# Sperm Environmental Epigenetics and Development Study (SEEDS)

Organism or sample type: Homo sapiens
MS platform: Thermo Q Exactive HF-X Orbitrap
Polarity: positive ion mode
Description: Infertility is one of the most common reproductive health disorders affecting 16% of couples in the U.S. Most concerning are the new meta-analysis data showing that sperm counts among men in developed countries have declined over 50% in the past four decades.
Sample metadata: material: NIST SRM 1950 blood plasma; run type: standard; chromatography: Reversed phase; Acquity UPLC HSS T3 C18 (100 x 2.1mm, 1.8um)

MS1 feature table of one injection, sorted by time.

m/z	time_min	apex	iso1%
90.0914	0.06	5.3e6	-
85.0284	0.06	1.4e6	-
90.0551	0.06	8.7e5	-
88.0394	0.06	5.5e5	-
107.0492	0.06	4.0e5	-
86.0601	0.08	6.3e5	-
99.0033	0.16	3.5e5	-
126.9245	0.16	1.6e5	-
176.9807	0.16	1.5e5	-
87.0805	0.19	4.5e6	-
153.9560	0.19	2.6e6	-
163.9403	0.19	1.6e6	-
97.0077	0.19	1.4e6	-
103.0390	0.19	1.1e6	-
100.1121	0.19	7.9e5	-
140.9491	0.19	5.8e5	-
127.0503	0.19	5.0e5	-
100.0757	0.19	4.6e5	-
97.0285	0.19	4.4e5	-
97.0649	0.19	3.7e5	-
146.9944	0.19	3.1e5	-
178.9566	0.19	2.7e5	-
133.0497	0.19	2.3e5	-
215.0162	0.19	2.0e5	-
108.0437	0.19	1.6e5	-
140.9663	0.19	1.3e5	-
172.9925	0.21	3.9e6	-
164.9482	0.21	3.4e6	-
161.0122	0.21	2.5e6	-
227.9383	0.21	2.4e6	-
191.9721	0.21	2.4e6	-
213.9227	0.21	1.8e6	-
187.0081	0.21	1.7e6	-
89.0598	0.21	9.2e5	-
158.9768	0.21	8.7e5	-
103.0754	0.21	5.8e5	-
100.0393	0.21	5.3e5	-
127.1231	0.21	5.1e5	-
91.0543	0.21	4.2e5	-
241.9539	0.21	4.1e5	-
174.9893	0.21	3.8e5	-
113.1074	0.21	3.1e5	-
234.9517	0.21	1.4e5	-
218.9435	0.21	1.4e5	-
211.9275	0.21	1.3e5	-
168.9750	0.21	1.2e5	-
128.9338	0.21	1.1e5	-
99.0805	0.24	5.4e6	-
101.0962	0.24	3.0e6	-
141.0139	0.24	6.9e5	-
137.9611	0.24	5.1e5	-
228.9382	0.24	1.4e5	-
165.9810	0.24	1.2e5	-
207.0177	0.24	1.1e5	-
83.0216	0.26	3.5e6	-
81.0700	0.26	1.7e6	-
139.9767	0.26	1.0e6	-
98.0601	0.26	2.9e5	-
175.9768	0.26	2.8e5	-
118.0500	0.26	2.3e5	-
155.0703	0.26	1.3e5	-
153.0339	0.26	1.3e5	-
188.0080	0.26	1.2e5	-
193.0289	0.26	1.1e5	-
91.0390	0.29	9.4e6	-
90.9478	0.29	6.7e6	-
86.0965	0.29	1.7e6	-
178.9638	0.29	1.4e6	-
152.9693	0.29	1.4e6	-
105.0034	0.29	1.1e6	-
88.0757	0.29	7.0e5	-
105.1103	0.29	6.2e5	-
227.0221	0.29	5.6e5	-
205.9877	0.29	4.3e5	-
215.0394	0.29	1.8e5	-
231.9697	0.29	1.6e5	-
213.9591	0.29	1.5e5	-
133.9793	0.29	1.5e5	-
223.0699	0.29	1.4e5	-
122.9740	0.31	1.6e6	-
98.9842	0.31	6.2e5	-
146.9945	0.31	2.5e5	-
108.0443	0.31	1.4e5	-
258.9016	0.31	1.4e5	-
199.0080	0.31	1.3e5	-
141.0026	0.31	1.0e5	-
109.0649	0.34	1.1e5	-
155.0296	0.39	2.2e5	-
153.0911	0.39	1.2e5	-
90.9478	0.44	6.4e6	-
164.9846	0.44	2.7e6	-
130.9632	0.44	7.2e5	-
102.1278	0.44	5.0e5	-
106.0264	0.44	4.4e5	-
124.9533	0.44	2.2e5	-
147.0765	0.44	1.5e5	-
185.0289	0.44	1.4e5	-
118.1251	0.44	1.4e5	-
205.0119	0.44	1.3e5	-
226.0638	0.44	1.3e5	-
130.9653	0.48	8.7e6	-
297.0823	0.48	6.0e6	-
137.0296	0.48	3.5e6	-
162.9914	0.48	2.9e6	-
106.9632	0.48	2.4e6	-
166.9864	0.48	2.1e6	-
88.9525	0.48	1.3e6	-
89.9625	0.48	1.2e6	-
126.0548	0.48	8.4e5	-
153.0069	0.48	7.7e5	-
87.0441	0.48	6.2e5	-
113.0234	0.48	4.4e5	-
256.9083	0.48	4.1e5	-
154.1308	0.48	3.7e5	-
229.0016	0.48	3.3e5	-
180.9476	0.48	2.1e5	-
140.1152	0.48	1.6e5	-
123.0139	0.51	9.7e6	14
107.0009	0.51	8.9e6	-
132.9982	0.51	8.0e6	-
106.0041	0.51	8.0e6	-
116.0706	0.51	6.7e6	-
101.0084	0.51	4.8e6	-
203.2230	0.51	4.7e6	10
151.0088	0.51	3.9e6	-
133.0346	0.51	3.3e6	-
120.0198	0.51	3.2e6	-
147.0139	0.51	2.6e6	-
87.9935	0.51	1.9e6	-
88.9903	0.51	1.8e6	-
129.1387	0.51	9.4e5	-
112.1121	0.51	5.9e5	-
130.0863	0.53	8.2e6	-
119.0189	0.53	5.5e6	-
84.0808	0.53	3.9e6	-
152.9471	0.53	1.8e6	-
115.0866	0.53	1.1e6	-
193.1312	0.53	2.3e5	-
177.0610	0.55	6.6e6	-
169.0947	0.55	5.6e6	-
155.0791	0.55	5.5e6	-
154.0840	0.55	6.2e5	-
99.0416	0.57	3.8e6	-
135.0028	0.57	1.0e6	-
185.0420	0.57	8.5e5	-
125.0213	0.57	6.2e5	-
178.0587	0.60	8.2e6	-
205.0922	0.60	1.8e6	-
161.1284	0.60	1.4e6	-
152.0686	0.60	1.2e6	-
170.0924	0.61	5.5e6	-
110.0713	0.61	3.0e6	-
152.0318	0.61	1.7e6	-
102.0550	0.63	9.4e6	-
87.0804	0.63	3.8e6	-
74.0600	0.63	3.6e6	-
298.0858	0.63	5.9e5	-
115.0750	0.63	5.1e5	-
92.0424	0.63	3.3e5	-
140.0682	0.65	9.9e6	-
81.0335	0.65	3.6e6	-
113.0710	0.65	1.8e6	-
143.0337	0.65	1.8e6	-
219.0265	0.65	1.5e6	-
73.0284	0.65	6.3e5	-
225.0666	0.65	2.1e5	-
136.0482	0.67	8.4e6	-
86.0964	0.67	6.8e6	-
99.0441	0.67	5.0e6	-
163.0600	0.67	4.2e6	-
160.0968	0.67	3.1e6	-
87.0441	0.67	2.8e6	-
146.0812	0.67	2.6e6	-
129.0656	0.67	1.8e6	-
198.0972	0.67	1.6e6	-
261.0110	0.67	8.0e5	-
161.0443	0.67	6.9e5	-
180.0866	0.67	6.7e5	-
101.0234	0.67	6.5e5	-
141.0541	0.67	3.9e5	-
115.0370	0.69	9.1e6	-
155.0104	0.69	6.8e6	-
309.1289	0.69	6.0e6	-
252.1075	0.69	5.0e6	-
83.0604	0.69	3.2e6	-
119.0339	0.69	2.1e6	-
117.0547	0.69	2.1e6	-
265.0228	0.69	1.1e6	-
274.0909	0.69	1.1e6	-
270.9663	0.69	8.8e5	-
233.9819	0.69	3.5e5	-
142.0500	0.69	2.6e5	-
177.0070	0.71	8.0e6	-
141.0659	0.71	5.7e6	-
98.9842	0.71	5.6e6	-
94.0651	0.71	4.2e6	-
157.0608	0.71	3.9e6	-
205.0818	0.71	3.5e6	7
162.0761	0.71	3.4e6	-
89.0597	0.71	2.7e6	-
134.0811	0.71	2.4e6	-
192.9794	0.71	2.4e6	-
74.0963	0.71	1.7e6	-
144.0656	0.71	1.4e6	-
134.0448	0.71	1.1e6	-
284.0795	0.71	1.1e6	-
113.0233	0.71	1.0e6	-
111.0554	0.71	7.6e5	-
126.9244	0.71	7.0e5	-
71.0492	0.71	6.3e5	-
127.0503	0.71	6.2e5	-
159.0268	0.71	6.1e5	-
108.9139	0.71	3.4e5	-
88.0838	0.71	3.3e5	-
282.0504	0.71	2.5e5	-
153.0658	0.71	2.0e5	-
129.0545	0.74	8.2e6	-
102.9703	0.74	8.1e6	-
118.0747	0.74	6.8e6	-
120.9808	0.74	5.3e6	-
173.0420	0.74	4.2e6	-
133.0495	0.74	3.3e6	-
148.0387	0.74	1.5e6	-
204.0866	0.74	1.4e6	-
142.9386	0.74	1.3e6	-
186.0761	0.74	1.0e6	-
98.0601	0.74	8.4e5	-
140.0705	0.74	7.6e5	-
227.0637	0.74	7.0e5	-
139.0384	0.74	5.2e5	-
149.0446	0.74	3.3e5	-
113.0961	0.74	3.1e5	-
142.9373	0.74	2.7e5	-
127.0753	0.74	2.5e5	-
158.0812	0.74	2.3e5	-
72.0439	0.74	2.2e5	-
120.0559	0.74	2.1e5	-
168.0654	0.74	2.0e5	-
144.9809	0.74	2.0e5	-
136.9532	0.76	7.2e6	-
165.0758	0.76	4.7e6	-
144.1006	0.76	4.1e6	-
84.0808	0.76	3.5e6	-
111.0441	0.76	3.3e6	-
147.0652	0.76	2.9e6	-
282.1181	0.76	2.8e6	-
302.0193	0.76	2.8e6	-
83.0491	0.76	2.0e6	-
365.1052	0.76	1.9e6	-
148.0968	0.76	1.8e6	-
143.0816	0.76	1.7e6	-
367.9910	0.76	1.7e6	-
189.0869	0.76	1.5e6	-
161.0445	0.76	1.1e6	-
310.1129	0.76	1.0e6	-
344.0138	0.76	9.0e5	-
187.0712	0.76	6.2e5	-
292.1024	0.76	5.3e5	-
266.1232	0.76	5.2e5	-
324.0013	0.76	5.1e5	-
131.0704	0.76	4.3e5	-
104.0343	0.76	3.9e5	-
283.0301	0.76	3.7e5	-
389.9729	0.76	3.5e5	-
169.0608	0.76	3.3e5	-
101.0346	0.76	2.3e5	-
336.9309	0.76	2.3e5	-
155.1067	0.76	1.9e5	-
84.9597	0.78	7.8e6	-
371.0199	0.78	2.5e6	-
132.0656	0.78	2.1e6	-
128.0707	0.78	1.7e6	-
176.1281	0.78	1.6e6	-
235.0924	0.78	1.6e6	-
110.0601	0.78	1.3e6	-
202.0822	0.78	1.2e6	-
159.0630	0.78	1.2e6	-
131.1180	0.78	1.2e6	-
358.9963	0.78	1.1e6	-
140.9401	0.78	9.1e5	-
161.0117	0.78	9.0e5	-
200.1280	0.78	8.4e5	-
259.0923	0.78	6.3e5	-
96.0443	0.78	6.1e5	-
177.0870	0.78	5.2e5	-
112.0757	0.78	4.6e5	-
157.0480	0.78	4.5e5	-
156.1020	0.78	4.3e5	-
246.1083	0.78	3.7e5	-
154.9557	0.78	3.5e5	-
129.1023	0.78	3.5e5	-
122.9296	0.78	3.4e5	-
158.9761	0.78	3.0e5	-
370.0236	0.78	2.5e5	-
136.0755	0.78	2.4e5	-
163.9766	0.81	7.9e6	-
118.9427	0.81	5.7e6	-
149.9611	0.81	5.5e6	-
393.0018	0.81	6.4e5	-
97.0397	0.81	5.5e5	-
172.9428	0.81	4.4e5	-
231.0474	0.81	4.4e5	-
202.9307	0.81	2.4e5	-
103.0390	0.83	4.5e6	-
192.0325	0.85	8.2e6	-
185.0421	0.85	5.0e6	-
143.0316	0.85	3.4e6	-
161.1366	0.85	2.2e6	-
188.1281	0.85	2.1e6	-
146.0271	0.85	1.9e6	-
249.1080	0.85	8.9e5	-
205.0019	0.85	7.6e5	-
220.9743	0.85	5.6e5	-
278.1233	0.85	3.7e5	-
109.0761	0.85	2.0e5	-
149.9611	0.88	8.4e6	-
203.0525	0.88	8.1e6	-
118.9427	0.88	7.6e6	2
132.9873	0.88	3.7e6	-
167.9716	0.88	2.9e6	-
177.9561	0.88	2.2e6	-
164.9481	0.88	1.7e6	-
135.9454	0.88	1.2e6	-
130.9819	0.88	1.1e6	-
105.0032	0.88	7.7e5	-
146.0448	0.88	7.5e5	-
97.0077	0.88	7.2e5	-
167.0926	0.88	5.8e5	-
134.9579	0.88	5.3e5	-
128.0343	0.88	4.5e5	-
163.9403	0.88	3.9e5	-
140.9490	0.88	3.6e5	-
112.0392	0.88	3.2e5	-
151.9722	0.88	3.0e5	-
160.9644	0.88	2.7e5	-
160.9532	0.88	2.5e5	-
125.0230	0.88	2.2e5	-
86.9928	0.88	2.1e5	-
134.0714	0.88	1.5e5	-
99.0033	0.88	1.4e5	-
146.1176	0.91	2.0e6	-
148.0605	0.91	1.5e6	-
143.1180	0.91	1.2e6	-
170.0424	0.91	1.2e6	-
174.0873	0.91	4.7e5	-
147.9572	0.91	3.7e5	-
116.9474	0.91	3.6e5	-
139.0389	0.91	2.9e5	-
170.9971	0.91	2.6e5	-
89.9625	0.91	2.1e5	-
231.9332	0.91	2.0e5	-
117.9458	0.91	1.8e5	-
123.0139	0.91	1.5e5	-
178.0532	0.93	8.8e5	-
214.0143	0.93	3.8e5	-
152.9975	0.93	2.1e5	-
73.0841	0.95	8.9e6	-
162.0501	0.95	3.2e6	-
203.0348	0.95	2.5e6	-
216.0978	0.95	1.5e6	-
261.0942	0.95	8.7e5	-
130.0965	0.95	2.3e5	-
125.0962	0.95	2.2e5	-
150.9649	0.95	1.7e5	-
189.0733	0.98	3.5e6	-
217.0682	0.98	2.2e6	-
100.0393	0.98	7.6e5	-
222.9747	0.98	3.8e5	-
125.0026	0.98	3.0e5	-
217.9539	0.98	2.8e5	-
136.0751	0.98	2.5e5	-
129.0911	0.98	2.4e5	-
140.9525	0.98	2.1e5	-
173.9924	0.98	1.9e5	-
143.0702	0.98	1.9e5	-
125.0599	0.98	1.8e5	-
160.9600	0.98	1.6e5	-
179.9919	0.98	1.6e5	-
140.0318	1.00	9.5e6	-
156.0768	1.00	6.5e6	-
118.0500	1.00	6.3e6	-
131.0897	1.00	5.5e6	-
153.1274	1.00	3.9e6	-
181.9872	1.00	3.4e6	-
148.9758	1.00	2.6e6	-
172.9924	1.00	2.3e6	-
191.9719	1.00	2.1e6	-
76.0393	1.00	2.0e6	-
187.0081	1.00	1.7e6	-
130.9653	1.00	1.6e6	-
111.0233	1.00	1.6e6	-
149.0026	1.00	1.4e6	-
178.9637	1.00	1.3e6	-
227.9382	1.00	1.2e6	-
125.0390	1.00	1.0e6	-
178.0862	1.00	1.0e6	-
166.0839	1.00	9.7e5	-
148.9737	1.00	8.8e5	-
127.0347	1.00	8.5e5	-
130.9631	1.00	8.5e5	-
